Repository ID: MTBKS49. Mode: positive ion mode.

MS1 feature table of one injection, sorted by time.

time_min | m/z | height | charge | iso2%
4.91 | 431.019 | 1.2e2 | - | -
4.91 | 861.967 | 1.2e2 | - | -
4.91 | 400.992 | 1.2e2 | - | -
4.91 | 1130.060 | 1.0e2 | 1 | 85
4.91 | 863.957 | 8.5e1 | - | -
4.91 | 305.020 | 8.3e1 | - | -
4.91 | 208.393 | 8.3e1 | - | -
4.91 | 468.957 | 8.0e1 | - | -
4.91 | 933.149 | 6.3e1 | - | -
4.91 | 372.116 | 6.2e1 | - | -
4.91 | 775.043 | 5.9e1 | - | -
4.91 | 465.957 | 5.7e1 | - | -
4.91 | 1203.023 | 5.5e1 | 1 | -
4.92 | 435.013 | 2.1e2 | - | -
4.92 | 721.043 | 1.9e2 | 1 | 54
4.92 | 769.059 | 1.5e2 | 1 | 76
4.92 | 749.068 | 1.3e2 | - | -
4.92 | 858.952 | 7.3e1 | - | -
4.92 | 785.048 | 5.6e1 | - | -
4.93 | 911.087 | 6.1e1 | - | -
4.94 | 178.354 | 1.5e2 | - | -
4.94 | 753.044 | 1.3e2 | - | -
4.94 | 914.091 | 1.2e2 | - | -
4.94 | 746.094 | 8.2e1 | - | -
4.94 | 916.085 | 7.2e1 | - | -
4.95 | 119.049 | 2.1e2 | - | -
4.95 | 751.049 | 2.0e2 | - | -
4.95 | 200.013 | 1.6e2 | - | -
4.95 | 161.949 | 1.6e2 | - | -
4.95 | 456.978 | 1.5e2 | - | -
4.95 | 114.294 | 1.3e2 | - | -
4.95 | 446.951 | 1.3e2 | - | -
4.95 | 322.948 | 1.0e2 | - | -
4.95 | 499.967 | 1.0e2 | - | -
4.95 | 207.980 | 1.0e2 | - | -
4.95 | 458.972 | 9.2e1 | - | -
4.95 | 294.953 | 8.0e1 | - | -
4.95 | 318.951 | 6.7e1 | - | -
4.95 | 236.957 | 5.8e1 | - | -
4.95 | 146.994 | 5.7e1 | - | -
4.95 | 471.977 | 5.4e1 | - | -
4.96 | 281.949 | 2.0e2 | - | -
4.96 | 234.960 | 1.2e2 | - | -
4.96 | 448.947 | 1.1e2 | - | -
4.96 | 277.952 | 1.1e2 | - | -
4.96 | 457.999 | 7.9e1 | - | -
4.96 | 163.943 | 7.8e1 | - | -
4.96 | 137.989 | 7.4e1 | - | -
4.96 | 118.067 | 6.6e1 | - | -
4.96 | 204.987 | 5.7e1 | - | -
4.96 | 235.964 | 7.8e1 | - | -
4.98 | 233.962 | 6.3e1 | - | -
5.00 | 574.263 | 6.1e1 | - | -
5.01 | 472.109 | 6.9e1 | - | -
5.03 | 563.054 | 8.2e1 | 1 | -
5.05 | 186.964 | 1.0e2 | - | -
5.06 | 140.950 | 8.3e1 | - | -
5.07 | 615.112 | 9.6e1 | - | -
5.07 | 559.185 | 6.4e1 | - | -
5.07 | 408.977 | 5.9e1 | - | -
5.07 | 113.962 | 1.1e2 | - | -
5.07 | 615.103 | 8.9e1 | - | -
5.07 | 541.176 | 5.7e1 | 1 | -
5.09 | 125.962 | 5.7e1 | - | -
5.12 | 140.991 | 7.8e1 | - | -
5.15 | 125.965 | 5.5e1 | - | -
5.18 | 186.951 | 6.2e1 | - | -
5.19 | 182.961 | 5.8e1 | - | -
5.23 | 617.246 | 6.5e1 | - | -
5.23 | 149.929 | 5.8e1 | - | -
5.23 | 222.090 | 1.2e2 | - | -
5.23 | 747.310 | 9.9e1 | 1 | -
5.23 | 440.061 | 8.9e1 | - | -
5.23 | 536.012 | 8.4e1 | - | -
5.23 | 182.958 | 6.4e1 | - | -
5.23 | 186.975 | 6.0e1 | - | -
5.23 | 437.045 | 5.9e1 | - | -
5.23 | 204.083 | 5.4e1 | - | -
5.24 | 384.142 | 6.8e1 | - | -
5.25 | 537.099 | 1.3e2 | 1 | 43
5.26 | 487.112 | 1.6e2 | 1 | -
5.26 | 481.179 | 9.9e1 | - | -
5.26 | 335.053 | 8.8e1 | - | -
5.26 | 501.127 | 5.3e1 | - | -
5.27 | 783.291 | 1.8e2 | 1 | -
5.27 | 799.287 | 1.1e2 | - | -
5.28 | 191.137 | 7.8e1 | - | -
5.28 | 140.991 | 7.4e1 | - | -
5.29 | 839.315 | 7.3e1 | 1 | -
5.31 | 463.162 | 5.8e1 | - | -
5.34 | 158.958 | 1.4e2 | - | -
5.37 | 207.060 | 1.6e2 | - | -
5.37 | 592.162 | 1.3e2 | 1 | -
5.37 | 443.035 | 1.0e2 | 1 | 42
5.37 | 695.091 | 5.5e1 | - | -
5.38 | 112.015 | 6.1e1 | - | -
5.38 | 159.061 | 5.7e1 | - | -
5.39 | 130.965 | 5.5e1 | - | -
5.40 | 141.956 | 9.4e1 | - | -
5.45 | 207.134 | 8.9e1 | - | -
